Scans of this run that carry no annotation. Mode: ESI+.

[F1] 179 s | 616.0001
{"masses": [81.0357, 109.0290, 127.0394, 145.0052, 163.0156, 165.0116, 182.9974, 198.9926, 200.9932, 218.9742, 219.0192, 226.9944, 227.9943, 235.9774, 236.9790, 238.9801, 254.9502, 256.9451, 272.9589, 290.9943, 292.9905, 309.0042, 318.0013, 325.9866, 326.9734, 327.9821, 328.9668, 346.9776, 362.9434, 364.9438, 419.0022, 452.9792, 454.9754, 470.9441, 472.9439, 474.9373],
 "heights": [17, 23, 54, 53, 100, 36, 24, 55, 26, 45, 29, 45, 34, 33, 44, 20, 24, 18, 24, 71, 21, 69, 21, 16, 62, 25, 28, 21, 22, 19, 27, 19, 24, 32, 25, 22]}

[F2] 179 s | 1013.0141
{"masses": [127.0388, 145.0051, 163.0160, 165.0128, 198.9929, 200.9908, 226.9947, 227.9921, 235.9748, 236.9738, 237.9716, 307.9989, 308.9983, 309.9949, 317.0048, 318.0015, 318.9994, 320.0024, 325.9865, 326.9835, 327.9835, 328.9827, 415.9940, 416.4979, 416.9940, 417.4948, 417.9930, 418.4937, 418.9914, 419.4933, 419.9911, 470.9475, 472.9425, 474.9362, 494.9874, 496.9887],
 "heights": [7, 5, 37, 9, 13, 8, 11, 8, 7, 7, 5, 12, 17, 8, 25, 26, 12, 5, 20, 34, 24, 8, 49, 14, 100, 30, 84, 21, 36, 10, 11, 10, 12, 5, 7, 5]}

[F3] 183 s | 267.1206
{"masses": [93.0592, 94.0647, 97.0666, 106.0652, 107.0841, 109.0648, 110.0694, 110.9739, 116.0722, 118.0637, 120.0844, 123.0810, 131.0025, 133.0980, 134.0942, 137.0583, 144.9583, 149.0126, 149.0964, 152.0835, 161.0905, 167.0661, 176.1441, 177.1456, 179.1086, 182.0969, 196.0794, 198.0910, 204.1389, 205.1406, 209.0791, 218.1236, 222.1479, 223.1511, 265.1000, 267.1177],
 "heights": [22, 6, 6, 11, 10, 8, 7, 8, 8, 6, 7, 19, 22, 7, 6, 12, 9, 15, 10, 6, 7, 10, 39, 19, 7, 6, 14, 10, 100, 29, 22, 6, 14, 6, 7, 10]}

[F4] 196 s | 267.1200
{"masses": [82.0659, 110.0713, 120.0791, 121.1042, 123.0813, 125.0996, 131.0051, 133.0999, 137.0596, 147.1144, 149.0700, 167.0728, 168.0806, 170.1012, 175.0345, 180.0814, 181.0816, 196.0751, 197.0792, 198.0916, 199.0952, 208.0743, 209.0780, 210.0910, 211.0863, 226.0867, 267.1192],
 "heights": [3, 3, 3, 4, 7, 3, 8, 3, 3, 3, 3, 5, 8, 3, 3, 8, 3, 100, 10, 29, 4, 8, 10, 5, 4, 24, 6]}

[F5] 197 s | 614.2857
{"masses": [116.0738, 138.0635, 174.0574, 181.0869, 196.0750, 197.0947, 213.1228, 214.1265, 217.0993, 243.0827, 245.0949, 261.0891, 289.0859, 310.1876, 323.1464, 325.1153, 327.1392, 329.1557, 330.1846, 337.1119, 359.1209, 362.1414, 374.1751, 375.1795, 402.1657, 404.1590, 500.2247, 612.2684],
 "heights": [4, 4, 4, 4, 4, 4, 100, 18, 13, 4, 19, 21, 46, 5, 5, 4, 5, 6, 8, 5, 4, 4, 32, 6, 15, 5, 4, 4]}

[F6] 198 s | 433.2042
{"masses": [133.0873, 136.0759, 139.0776, 140.0668, 159.1208, 180.0789, 183.0335, 210.0906, 223.0447, 229.1124, 233.0711, 245.0879, 251.1282, 256.0862, 257.0167, 264.0851, 265.0905, 288.1774, 301.0839, 302.0284, 303.0344, 304.0291, 307.1336, 326.0292, 328.0511, 343.0557, 388.0779, 389.0609, 431.2220, 433.2033],
 "heights": [4, 6, 5, 4, 6, 5, 5, 4, 15, 5, 5, 4, 9, 4, 5, 4, 5, 7, 6, 100, 18, 7, 5, 6, 5, 18, 6, 26, 8, 87]}

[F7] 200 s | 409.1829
{"masses": [202.1073, 222.0548, 265.0604, 349.1833, 350.1891, 391.1949, 407.1885, 409.1875],
 "heights": [6, 12, 19, 36, 7, 2, 100, 17]}

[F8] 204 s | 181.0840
{"masses": [108.0586, 113.9661, 115.0550, 123.0804, 140.9588, 152.0631, 156.9745, 158.9765, 168.0678, 176.9793, 179.0730, 181.0850],
 "heights": [17, 19, 51, 26, 17, 23, 16, 21, 27, 33, 100, 70]}

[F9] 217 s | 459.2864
{"masses": [86.0985, 87.0456, 89.0614, 124.0780, 126.1304, 130.0847, 131.0714, 133.0876, 134.0912, 152.0757, 156.0507, 170.0623, 176.0841, 177.1141, 186.0615, 193.0923, 196.0197, 197.0813, 198.0840, 211.1513, 224.0588, 224.0849, 225.0503, 237.0759, 260.0425, 267.0820, 268.0829, 269.0949, 271.1135, 285.0975, 291.0798, 313.0948, 456.1491, 457.1618, 457.2047, 457.2784],
 "heights": [6, 12, 98, 5, 4, 4, 7, 100, 10, 5, 5, 5, 4, 27, 3, 4, 4, 5, 3, 6, 4, 4, 5, 3, 3, 16, 4, 4, 3, 9, 4, 4, 7, 4, 4, 4]}

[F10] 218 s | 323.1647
{"masses": [96.0832, 124.0777, 136.0778, 137.0816, 164.0732, 165.0762, 182.0842],
 "heights": [2, 26, 37, 3, 100, 7, 12]}

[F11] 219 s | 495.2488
{"masses": [95.0863, 110.0731, 111.0083, 123.0425, 124.0777, 133.1026, 182.0861, 190.1253, 197.0836, 206.0865, 209.0818, 211.0799, 238.0860, 245.1591, 249.1079, 251.1290, 253.1050, 265.1121, 267.1257, 267.1636, 269.1453, 283.1246, 293.1413, 295.1177, 295.1698, 323.1646, 361.1092, 367.1212, 379.1226, 393.2220, 437.2432, 438.2438, 439.2465, 479.2582, 493.3162, 495.2487],
 "heights": [1, 1, 1, 1, 1, 1, 2, 1, 1, 1, 1, 1, 1, 1, 1, 1, 1, 1, 2, 2, 1, 1, 1, 1, 1, 1, 1, 1, 1, 1, 23, 5, 1, 1, 1, 100]}

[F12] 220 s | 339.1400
{"masses": [137.0622, 144.0832, 159.0932, 180.0848, 204.0839, 205.0922, 206.0992, 217.0934, 222.0952, 223.1027, 232.0802, 233.0878, 234.0948, 235.0995, 236.0748, 237.0822, 248.1111, 249.0822, 249.1143, 250.0903, 251.0977, 252.1054, 253.1098, 264.1064, 265.1129, 266.1221, 267.1256],
 "heights": [18, 2, 4, 5, 3, 7, 16, 3, 7, 3, 5, 12, 39, 7, 5, 3, 22, 3, 5, 11, 18, 20, 3, 30, 15, 100, 14]}

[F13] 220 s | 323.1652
{"masses": [96.0824, 124.0781, 136.0782, 137.0813, 164.0734, 165.0765, 182.0839, 276.2115],
 "heights": [2, 22, 36, 4, 100, 7, 12, 6]}

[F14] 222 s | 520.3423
{"masses": [87.0458, 89.0619, 90.0648, 131.0728, 133.0886, 134.0917, 175.0991, 177.1156, 178.1189, 221.1427, 265.1701, 283.1803, 459.2891, 503.3157, 504.3196],
 "heights": [4, 63, 4, 5, 100, 7, 4, 38, 4, 6, 3, 2, 3, 15, 3]}

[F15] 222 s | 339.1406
{"masses": [137.0622, 144.0828, 159.0947, 180.0848, 204.0847, 205.0923, 206.1000, 207.1031, 222.0954, 232.0803, 233.0883, 234.0958, 235.0999, 236.0755, 237.0809, 248.1115, 249.0835, 249.1158, 250.0911, 251.0992, 252.1066, 253.1091, 264.1069, 265.1131, 266.1225, 267.1265],
 "heights": [19, 2, 4, 3, 3, 7, 13, 2, 7, 4, 11, 38, 6, 5, 2, 23, 2, 4, 11, 16, 20, 3, 29, 15, 100, 16]}

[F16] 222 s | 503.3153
{"masses": [87.0460, 89.0619, 90.0655, 131.0730, 133.0885, 134.0935, 175.0972, 177.1152, 178.1182, 221.1413, 266.1229],
 "heights": [9, 91, 4, 5, 100, 8, 2, 28, 2, 4, 2]}

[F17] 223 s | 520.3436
{"masses": [87.0463, 89.0621, 90.0656, 103.0408, 131.0725, 133.0888, 134.0932, 175.1001, 177.1158, 178.1195, 221.1420, 265.1674, 309.1989, 503.3174, 504.3170],
 "heights": [4, 69, 6, 3, 3, 100, 8, 4, 33, 3, 4, 3, 2, 12, 2]}

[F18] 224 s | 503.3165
{"masses": [87.0458, 89.0620, 124.0781, 131.0732, 133.0889, 134.0921, 137.0623, 141.0719, 147.1206, 171.1188, 173.1325, 175.1088, 177.1154, 181.1033, 183.1180, 195.1065, 197.1280, 201.1301, 209.1337, 213.1727, 239.0990, 240.1481, 245.1012, 249.1288, 265.1216, 266.1233, 267.1220, 273.1259, 277.1177, 285.1887, 303.2020, 316.1157, 319.2312, 342.1173, 345.1309, 503.3102],
 "heights": [10, 100, 3, 3, 100, 9, 3, 2, 4, 4, 4, 3, 27, 3, 3, 3, 3, 4, 4, 3, 4, 2, 3, 2, 3, 5, 4, 3, 3, 4, 3, 3, 3, 3, 3, 3]}

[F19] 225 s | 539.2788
{"masses": [70.0669, 89.0618, 116.0722, 123.0452, 187.0935, 209.0838, 213.1282, 214.1304, 215.0901, 223.1005, 249.1153, 251.1052, 253.1442, 265.1483, 266.1253, 267.1248, 269.1479, 276.1133, 277.1071, 279.1247, 293.1425, 295.1099, 295.1581, 339.1429, 353.0670, 394.1931, 419.1678, 481.2730, 482.2752, 519.1642, 539.2791],
 "heights": [1, 1, 2, 1, 2, 1, 13, 1, 2, 1, 1, 1, 1, 1, 1, 1, 1, 1, 1, 1, 1, 1, 1, 1, 1, 1, 1, 16, 4, 1, 100]}

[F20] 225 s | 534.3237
{"masses": [89.0600, 103.0422, 107.0877, 116.0726, 120.0856, 133.0903, 147.0688, 177.0587, 177.1137, 191.0972, 195.1261, 198.0901, 201.1170, 207.1196, 209.0818, 212.1403, 213.1275, 224.0591, 249.1174, 253.1419, 258.1615, 265.1463, 266.1172, 267.0592, 267.1304, 267.1762, 274.0706, 285.1360, 293.1428, 307.1574, 321.1357, 323.1475, 421.2551, 425.1628, 481.2773, 517.2860],
 "heights": [32, 100, 21, 18, 18, 49, 21, 62, 27, 22, 20, 19, 20, 21, 23, 19, 20, 18, 23, 21, 18, 18, 18, 19, 17, 22, 17, 19, 29, 21, 19, 19, 19, 20, 53, 17]}

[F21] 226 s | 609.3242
{"masses": [141.1050, 144.0859, 170.0646, 171.0687, 197.0861, 210.0970, 213.1296, 214.0913, 223.0938, 224.0789, 226.0934, 245.1023, 249.1165, 252.0730, 256.1043, 260.0965, 265.1048, 266.1160, 283.1169, 340.0904, 354.1887, 382.1897, 384.1541, 402.1656, 424.1958, 425.1989, 552.2430, 570.2593, 588.2721, 607.3136, 609.3246],
 "heights": [1, 1, 5, 1, 1, 1, 1, 2, 1, 1, 1, 1, 1, 1, 2, 1, 2, 1, 1, 1, 1, 1, 2, 1, 2, 1, 1, 1, 1, 1, 100]}

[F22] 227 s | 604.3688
{"masses": [89.0626, 99.0460, 133.0903, 155.0747, 170.0643, 171.0668, 210.0973, 214.0925, 220.0837, 222.1005, 223.0935, 226.0920, 238.0931, 249.1088, 254.0874, 256.1015, 265.1027, 267.1613, 283.1193, 293.0967, 293.1450, 354.1903, 378.1916, 382.1876, 384.1517, 385.1595, 396.1982, 402.1641, 406.1853, 420.1745, 424.1971, 442.2079, 552.2458, 570.2581, 588.2677, 589.2775],
 "heights": [20, 9, 20, 10, 100, 15, 30, 41, 8, 11, 9, 11, 25, 9, 20, 21, 25, 12, 9, 10, 9, 18, 11, 30, 28, 11, 17, 35, 12, 22, 34, 15, 19, 22, 20, 9]}

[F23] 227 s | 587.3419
{"masses": [210.0959, 213.1275, 585.3024],
 "heights": [2, 4, 100]}

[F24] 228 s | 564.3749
{"masses": [89.0627, 133.0897, 177.1168, 293.0979, 294.1011, 295.1044, 547.3461],
 "heights": [12, 19, 7, 100, 17, 2, 3]}

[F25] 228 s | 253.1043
{"masses": [167.0778, 180.0860, 181.0903, 182.1013, 183.1049, 210.0972, 211.1003],
 "heights": [5, 100, 15, 28, 3, 19, 2]}

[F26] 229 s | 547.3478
{"masses": [87.0471, 89.0626, 90.0664, 117.0945, 131.0728, 133.0896, 134.0934, 158.0852, 159.1212, 175.1024, 177.1170, 178.1223, 180.0860, 181.0884, 182.0963, 210.0957, 211.1003, 212.1038, 221.1438, 227.1477, 236.0798, 237.0799, 253.1019, 254.0907, 255.0938, 257.0052, 277.1175, 279.1277, 281.1437, 290.0885, 293.0975, 294.1010, 319.2512, 337.2624, 412.2967, 413.3017],
 "heights": [7, 81, 4, 3, 3, 100, 9, 3, 3, 4, 25, 3, 13, 4, 4, 9, 9, 3, 4, 3, 6, 4, 6, 9, 4, 3, 8, 8, 3, 3, 22, 3, 8, 11, 12, 4]}

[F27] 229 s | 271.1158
{"masses": [167.0780, 180.0863, 181.0906, 182.1018, 183.1053, 196.0817, 197.0850, 208.0821, 209.0899, 210.0976, 211.1008, 226.0928],
 "heights": [6, 100, 16, 29, 3, 34, 4, 4, 2, 56, 7, 3]}

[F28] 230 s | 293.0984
{"masses": [121.0685, 122.0727, 148.0804, 149.0848, 180.0860, 181.0894, 182.1001, 190.1278, 194.0872, 195.0895, 196.0865, 210.0966, 211.0995, 293.0990],
 "heights": [39, 3, 50, 4, 4, 3, 2, 3, 100, 9, 2, 5, 3, 11]}

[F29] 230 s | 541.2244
{"masses": [180.0862, 181.0902, 182.1022, 196.0816, 197.0848, 200.0452, 208.0809, 210.0978, 211.1010, 212.1052, 213.1302, 226.0931, 228.1080, 236.0776, 237.0816, 253.1053, 254.0889, 255.0924, 267.1652, 268.1669, 269.1014, 269.1424, 271.1164, 272.1162, 293.0979],
 "heights": [37, 5, 5, 56, 10, 2, 5, 100, 15, 2, 7, 11, 6, 37, 6, 35, 90, 15, 15, 9, 8, 2, 52, 11, 5]}

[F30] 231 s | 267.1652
{"masses": [167.0785, 168.0882, 179.0778, 180.0866, 181.0936, 182.1022, 195.0755, 196.0821, 198.0987, 208.0821, 209.0914, 210.0982, 224.0776, 225.0852, 226.0931, 249.1539, 267.1650],
 "heights": [11, 2, 3, 100, 6, 25, 4, 67, 3, 8, 6, 74, 21, 3, 24, 7, 79]}

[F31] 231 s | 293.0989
{"masses": [121.0690, 122.0711, 137.0652, 148.0804, 149.0846, 194.0873, 195.0898, 293.0993],
 "heights": [45, 5, 3, 49, 5, 100, 8, 6]}

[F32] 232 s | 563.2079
{"masses": [89.0624, 103.0454, 133.0903, 134.0910, 177.1171, 180.0868, 210.0961, 221.1465, 226.0967, 236.0801, 237.1253, 254.0887, 265.1708, 267.1650, 269.1012, 291.0843, 293.0996, 293.1508, 294.1018, 295.1200, 295.1615, 297.1396, 297.1764, 315.1675, 418.2096, 547.3467],
 "heights": [23, 3, 25, 2, 14, 3, 4, 2, 2, 2, 2, 3, 2, 5, 2, 6, 100, 5, 18, 9, 4, 3, 2, 3, 3, 4]}

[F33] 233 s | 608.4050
{"masses": [87.0476, 89.0630, 90.0667, 131.0749, 133.0904, 134.0937, 175.1025, 177.1181, 178.1212, 221.1453, 265.1723, 309.1997, 353.2281, 547.3506, 591.3765, 592.3814, 608.4037],
 "heights": [5, 57, 3, 5, 100, 7, 5, 41, 4, 7, 3, 3, 2, 2, 20, 5, 5]}

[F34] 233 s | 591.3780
{"masses": [87.0477, 89.0630, 90.0660, 131.0737, 133.0904, 134.0946, 175.1025, 177.1182, 178.1204, 221.1461, 313.1404],
 "heights": [6, 71, 3, 5, 100, 7, 4, 29, 2, 4, 3]}

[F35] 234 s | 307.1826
{"masses": [89.0638, 122.0638, 124.0805, 126.0957, 136.0802, 137.0826, 138.0962, 139.1000, 152.0746, 164.0764, 165.0799, 166.0898, 182.0872, 305.1716],
 "heights": [3, 3, 9, 2, 66, 8, 49, 5, 11, 100, 10, 3, 4, 3]}

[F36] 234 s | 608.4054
{"masses": [87.0481, 89.0631, 90.0660, 103.0424, 131.0753, 132.0769, 133.0905, 134.0943, 147.0710, 175.1031, 177.1177, 178.1221, 209.0876, 210.0961, 221.1436, 265.1692, 309.2008, 341.1703, 547.3525, 591.3803, 592.3865, 608.4065],
 "heights": [7, 56, 4, 6, 7, 2, 100, 7, 3, 5, 42, 3, 3, 3, 9, 3, 3, 6, 2, 16, 5, 6]}

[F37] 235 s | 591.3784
{"masses": [87.0464, 89.0629, 131.0725, 133.0908, 134.0923, 175.1034, 177.1186, 180.1097, 196.0825, 197.0827, 211.0984, 215.1426, 221.1439, 226.0935, 227.1018, 229.1612, 236.0782, 245.1058, 253.1075, 255.1309, 267.1304, 269.1005, 271.1169, 285.1407, 293.1051, 301.1655, 309.1392, 313.1402, 319.1756, 323.1593, 340.0952, 341.1295, 345.1628, 349.2137, 403.2130, 507.2306],
 "heights": [7, 66, 5, 100, 9, 6, 24, 6, 5, 4, 6, 5, 4, 4, 4, 4, 6, 5, 8, 6, 5, 4, 4, 4, 8, 4, 4, 5, 12, 4, 6, 4, 10, 4, 8, 4]}

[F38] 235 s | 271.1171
{"masses": [167.0802, 180.0866, 181.0915, 182.1025, 183.1081, 196.0826, 197.0868, 208.0818, 209.0891, 210.0982, 211.1015, 224.0780, 225.0850, 226.0935],
 "heights": [5, 100, 16, 31, 2, 30, 3, 7, 3, 52, 7, 7, 3, 11]}

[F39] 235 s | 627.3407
{"masses": [136.0797, 156.0815, 207.1181, 209.0871, 211.1022, 213.1304, 237.1104, 256.1055, 267.1694, 274.1139, 275.0897, 276.0920, 293.0966, 295.1577, 297.1325, 301.1257, 307.1144, 310.1676, 311.1553, 329.1669, 341.1714, 342.1989, 346.1689, 353.1664, 355.0842, 355.1958, 356.0900, 357.1643, 369.1668, 460.2238, 569.3339, 570.3382, 624.0546, 625.3336, 627.3409],
 "heights": [1, 1, 1, 2, 1, 6, 1, 1, 1, 2, 1, 1, 1, 1, 1, 1, 1, 1, 1, 1, 1, 1, 1, 1, 3, 1, 1, 1, 1, 1, 8, 3, 3, 1, 100]}

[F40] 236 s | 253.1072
{"masses": [95.0878, 105.0744, 109.0692, 121.1065, 123.0841, 137.1019, 145.1061, 159.1223, 167.0823, 180.0869, 181.0923, 182.1035, 186.9901, 193.0891, 196.0840, 197.0795, 210.0986, 229.0143, 251.1393],
 "heights": [5, 6, 5, 4, 16, 8, 7, 4, 5, 100, 12, 36, 9, 4, 12, 7, 33, 14, 6]}

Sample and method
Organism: Homo sapiens
Instrument: maXis
Sample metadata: material: feces (swab extract); method: C18 RP-UHPLC, positive ESI, Bruker maXis Impact HD; extract: 90% ethanol, resuspended in 50% methanol
Study: feeding study
Tags: human, fecal, swab wash test
